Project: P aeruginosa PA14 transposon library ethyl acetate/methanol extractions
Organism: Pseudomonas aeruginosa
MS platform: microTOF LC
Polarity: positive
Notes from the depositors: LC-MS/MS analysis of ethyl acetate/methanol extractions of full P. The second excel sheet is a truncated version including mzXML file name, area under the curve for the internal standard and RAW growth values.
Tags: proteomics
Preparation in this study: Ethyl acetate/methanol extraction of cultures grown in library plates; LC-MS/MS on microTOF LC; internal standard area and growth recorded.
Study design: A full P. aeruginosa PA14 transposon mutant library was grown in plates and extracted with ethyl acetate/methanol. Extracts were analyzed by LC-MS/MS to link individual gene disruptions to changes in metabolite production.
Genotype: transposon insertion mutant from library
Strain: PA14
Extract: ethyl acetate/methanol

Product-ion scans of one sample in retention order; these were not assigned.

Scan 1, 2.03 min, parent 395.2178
70.069 ... 20
110.075 ... 60
111.075 ... 14
123.057 ... 17
129.104 ... 15
149.072 ... 16
155.093 ... 74
207.104 ... 20
217.118 ... 45
221.099 ... 33
233.134 ... 16
235.111 ... 20
248.114 ... 18
249.090 ... 24
266.124 ... 100
267.125 ... 15
323.039 ... 14
345.169 ... 22

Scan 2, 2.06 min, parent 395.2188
70.070 ... 24
110.073 ... 57
155.095 ... 100
180.114 ... 24
209.090 ... 15
217.119 ... 62
221.101 ... 26
235.120 ... 24
249.099 ... 44
253.079 ... 16
266.124 ... 100
296.158 ... 16
321.188 ... 16
322.089 ... 14
327.153 ... 14
339.203 ... 18
363.185 ... 48
364.180 ... 14

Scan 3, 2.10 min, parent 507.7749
110.074 ... 12
155.092 ... 10
181.098 ... 11
217.119 ... 100
223.120 ... 10
235.121 ... 17
237.115 ... 32
266.127 ... 23
314.173 ... 55
315.170 ... 16
328.181 ... 12
328.684 ... 10
345.169 ... 16
346.155 ... 13
363.178 ... 33
473.228 ... 12
474.205 ... 32
491.236 ... 13

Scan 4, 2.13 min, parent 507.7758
110.073 ... 15
155.095 ... 15
181.099 ... 13
191.082 ... 17
208.110 ... 12
217.119 ... 100
235.120 ... 12
237.117 ... 18
266.127 ... 39
272.144 ... 12
314.171 ... 37
315.169 ... 11
345.171 ... 18
346.157 ... 25
363.178 ... 43
473.229 ... 15
474.214 ... 32
491.239 ... 14

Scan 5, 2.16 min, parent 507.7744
110.072 ... 28
171.152 ... 22
191.076 ... 29
199.109 ... 33
213.123 ... 96
217.120 ... 100
218.121 ... 32
235.122 ... 28
237.117 ... 25
266.126 ... 45
314.171 ... 84
328.183 ... 45
346.153 ... 33
347.166 ... 24
363.179 ... 62
473.217 ... 28
474.208 ... 49
491.229 ... 33

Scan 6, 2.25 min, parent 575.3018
120.083 ... 46
195.112 ... 21
198.122 ... 16
211.141 ... 20
213.120 ... 19
217.136 ... 85
218.142 ... 20
226.119 ... 41
234.110 ... 16
245.129 ... 89
266.111 ... 16
314.134 ... 26
323.165 ... 18
331.159 ... 75
332.161 ... 19
428.214 ... 100
429.216 ... 23
447.248 ... 21

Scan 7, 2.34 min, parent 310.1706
70.067 ... 24
84.082 ... 27
98.061 ... 8
104.054 ... 22
120.083 ... 59
130.091 ... 9
135.089 ... 7
147.113 ... 29
153.107 ... 11
170.051 ... 11
209.129 ... 13
212.131 ... 8
217.136 ... 39
226.153 ... 17
228.110 ... 7
244.167 ... 100
245.152 ... 14
300.171 ... 38

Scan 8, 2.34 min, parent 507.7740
110.070 ... 26
155.092 ... 38
181.105 ... 37
191.084 ... 24
195.115 ... 25
208.102 ... 21
215.130 ... 25
217.114 ... 87
227.120 ... 21
246.127 ... 26
266.124 ... 69
314.165 ... 100
328.173 ... 48
345.163 ... 31
346.148 ... 40
363.176 ... 45
473.224 ... 30
474.206 ... 41

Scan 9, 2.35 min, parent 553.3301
86.104 ... 12
147.077 ... 14
183.149 ... 16
184.111 ... 24
197.125 ... 11
211.148 ... 25
212.105 ... 30
213.107 ... 12
229.157 ... 53
230.112 ... 100
244.130 ... 59
245.117 ... 26
246.124 ... 12
267.124 ... 12
325.190 ... 15
326.185 ... 11
440.252 ... 27
441.253 ... 13

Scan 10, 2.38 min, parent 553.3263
86.096 ... 10
147.072 ... 26
183.148 ... 21
195.074 ... 17
201.127 ... 11
211.145 ... 47
212.103 ... 55
213.105 ... 10
229.154 ... 100
244.130 ... 68
245.120 ... 24
264.136 ... 10
308.160 ... 11
309.148 ... 18
325.183 ... 42
326.183 ... 10
440.251 ... 28
553.334 ... 19

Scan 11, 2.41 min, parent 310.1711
70.068 ... 24
84.083 ... 16
104.055 ... 17
120.083 ... 18
129.104 ... 27
130.088 ... 14
147.113 ... 25
148.117 ... 11
153.099 ... 8
181.095 ... 7
209.129 ... 9
217.133 ... 56
218.137 ... 10
226.154 ... 24
227.138 ... 11
244.165 ... 100
245.169 ... 18
300.169 ... 22

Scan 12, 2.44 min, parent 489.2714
70.068 ... 15
86.096 ... 10
116.071 ... 12
136.077 ... 61
167.154 ... 14
183.149 ... 73
211.144 ... 73
212.147 ... 10
229.147 ... 8
233.130 ... 100
234.135 ... 17
245.130 ... 13
261.122 ... 97
262.127 ... 23
263.136 ... 35
279.133 ... 40
374.208 ... 17
376.188 ... 32

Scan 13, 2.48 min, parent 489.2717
70.063 ... 15
116.069 ... 17
136.075 ... 74
137.082 ... 11
183.149 ... 57
184.151 ... 9
201.123 ... 9
211.146 ... 68
229.155 ... 16
233.129 ... 100
234.131 ... 32
245.132 ... 11
261.127 ... 52
262.134 ... 15
263.138 ... 32
279.133 ... 27
374.197 ... 17
376.190 ... 26

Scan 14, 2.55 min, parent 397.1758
86.096 ... 16
116.067 ... 24
167.080 ... 17
195.081 ... 18
259.105 ... 40
286.074 ... 25
293.115 ... 14
297.117 ... 100
303.129 ... 13
305.158 ... 15
324.117 ... 25
335.152 ... 18
338.138 ... 23
364.122 ... 20
365.115 ... 13
381.139 ... 30
382.134 ... 23
383.131 ... 25

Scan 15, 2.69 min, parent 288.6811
70.069 ... 10
71.068 ... 10
83.060 ... 8
86.098 ... 12
93.050 ... 7
110.073 ... 100
116.072 ... 22
117.072 ... 7
138.066 ... 7
166.051 ... 6
178.135 ... 95
179.135 ... 12
181.114 ... 5
220.140 ... 5
223.156 ... 67
233.141 ... 9
242.075 ... 6
251.152 ... 39

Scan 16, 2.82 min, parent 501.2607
155.081 ... 24
156.085 ... 9
183.149 ... 23
213.086 ... 28
217.129 ... 13
229.095 ... 19
230.113 ... 100
231.112 ... 13
233.127 ... 25
240.169 ... 9
245.130 ... 11
252.136 ... 13
261.123 ... 22
269.156 ... 8
301.195 ... 9
329.179 ... 9
337.220 ... 18
408.187 ... 11

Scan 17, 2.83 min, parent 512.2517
70.067 ... 24
91.056 ... 24
136.075 ... 90
217.136 ... 100
229.146 ... 18
230.117 ... 53
233.128 ... 45
245.125 ... 29
261.127 ... 42
359.208 ... 22
365.213 ... 21
394.687 ... 25
397.186 ... 20
431.206 ... 22
467.725 ... 30
497.265 ... 26
502.265 ... 39
506.268 ... 20

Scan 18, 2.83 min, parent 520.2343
136.076 ... 17
296.130 ... 10
310.661 ... 9
338.154 ... 15
338.661 ... 9
372.669 ... 15
386.180 ... 9
391.684 ... 29
392.185 ... 20
394.192 ... 52
394.689 ... 12
422.204 ... 12
430.191 ... 15
466.724 ... 10
475.727 ... 100
476.229 ... 29
476.736 ... 14
511.722 ... 13

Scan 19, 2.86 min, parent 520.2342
206.112 ... 16
224.071 ... 19
264.115 ... 38
272.136 ... 25
301.141 ... 20
338.160 ... 17
348.140 ... 18
348.652 ... 24
391.677 ... 39
392.188 ... 48
394.196 ... 56
405.691 ... 19
430.190 ... 30
463.219 ... 30
475.732 ... 100
476.226 ... 90
476.718 ... 32
511.721 ... 36

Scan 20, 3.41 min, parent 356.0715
152.052 ... 10
159.023 ... 7
179.059 ... 39
180.058 ... 9
181.075 ... 12
207.056 ... 93
208.060 ... 25
219.022 ... 15
225.065 ... 67
226.067 ... 12
237.036 ... 21
253.048 ... 21
255.046 ... 56
256.048 ... 10
273.053 ... 100
274.056 ... 8
291.070 ... 23
317.038 ... 10

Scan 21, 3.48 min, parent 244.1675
131.067 ... 3
146.052 ... 3
155.919 ... 5
158.057 ... 11
159.068 ... 50
160.074 ... 17
162.058 ... 3
168.177 ... 3
172.076 ... 36
173.082 ... 10
175.074 ... 3
184.070 ... 8
185.083 ... 8
188.067 ... 7
191.042 ... 4
201.064 ... 4
242.147 ... 4
244.169 ... 100

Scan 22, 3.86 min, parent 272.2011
120.049 ... 4
146.052 ... 2
155.061 ... 3
159.066 ... 43
160.071 ... 7
168.077 ... 4
172.075 ... 29
175.066 ... 3
184.076 ... 24
185.084 ... 16
185.897 ... 2
186.094 ... 5
199.099 ... 2
200.106 ... 4
221.943 ... 2
236.180 ... 2
270.185 ... 45
272.201 ... 100

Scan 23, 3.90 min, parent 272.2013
145.049 ... 1
158.061 ... 2
159.068 ... 35
160.075 ... 6
168.080 ... 2
172.076 ... 10
173.084 ... 7
175.065 ... 2
184.075 ... 19
185.083 ... 11
186.090 ... 4
198.092 ... 4
270.184 ... 25
272.202 ... 100

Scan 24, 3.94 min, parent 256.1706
115.060 ... 25
146.052 ... 21
155.919 ... 21
156.161 ... 21
158.075 ... 26
159.069 ... 50
169.079 ... 24
172.076 ... 100
173.081 ... 40
175.066 ... 24
177.045 ... 20
184.072 ... 56
185.079 ... 33
186.057 ... 31
191.024 ... 24
200.956 ... 25
252.945 ... 57
256.172 ... 81

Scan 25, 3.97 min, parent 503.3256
152.894 ... 5
159.063 ... 8
183.083 ... 4
212.093 ... 6
213.125 ... 5
244.170 ... 100
245.168 ... 7
254.884 ... 9
258.177 ... 9
260.171 ... 39
261.169 ... 11
262.171 ... 7
292.029 ... 5
305.191 ... 6
330.876 ... 5
363.821 ... 7
442.315 ... 6
449.813 ... 8

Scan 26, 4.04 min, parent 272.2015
154.062 ... 1
158.062 ... 1
159.068 ... 28
160.076 ... 2
168.076 ... 1
172.076 ... 22
173.082 ... 3
184.075 ... 14
185.081 ... 9
186.092 ... 4
198.090 ... 2
212.112 ... 1
270.186 ... 26
272.201 ... 100

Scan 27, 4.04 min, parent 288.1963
147.064 ... 9
156.078 ... 6
159.068 ... 32
160.069 ... 11
162.051 ... 10
172.077 ... 15
173.078 ... 6
174.054 ... 10
175.060 ... 14
176.073 ... 10
183.069 ... 9
184.075 ... 14
186.085 ... 10
188.066 ... 12
198.093 ... 13
199.097 ... 5
286.182 ... 44
288.195 ... 100

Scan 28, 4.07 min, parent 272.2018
146.060 ... 2
158.059 ... 5
159.068 ... 47
160.074 ... 5
162.053 ... 5
168.080 ... 4
172.078 ... 23
173.081 ... 5
175.066 ... 3
184.076 ... 30
185.082 ... 17
186.090 ... 7
198.089 ... 5
199.095 ... 2
200.107 ... 2
270.184 ... 32
272.201 ... 100

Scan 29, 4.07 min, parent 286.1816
130.065 ... 7
144.041 ... 7
158.060 ... 21
159.068 ... 56
162.055 ... 22
172.075 ... 27
173.081 ... 12
174.057 ... 10
175.065 ... 25
184.073 ... 20
186.089 ... 11
188.068 ... 9
198.089 ... 21
199.093 ... 6
201.073 ... 7
240.138 ... 8
270.181 ... 8
286.179 ... 100

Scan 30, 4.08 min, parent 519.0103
175.066 ... 9
191.060 ... 4
245.162 ... 4
258.188 ... 18
260.166 ... 100
261.166 ... 21
266.950 ... 4
272.183 ... 4
273.201 ... 7
320.123 ... 4
324.380 ... 5
353.823 ... 6
395.472 ... 6
478.790 ... 6
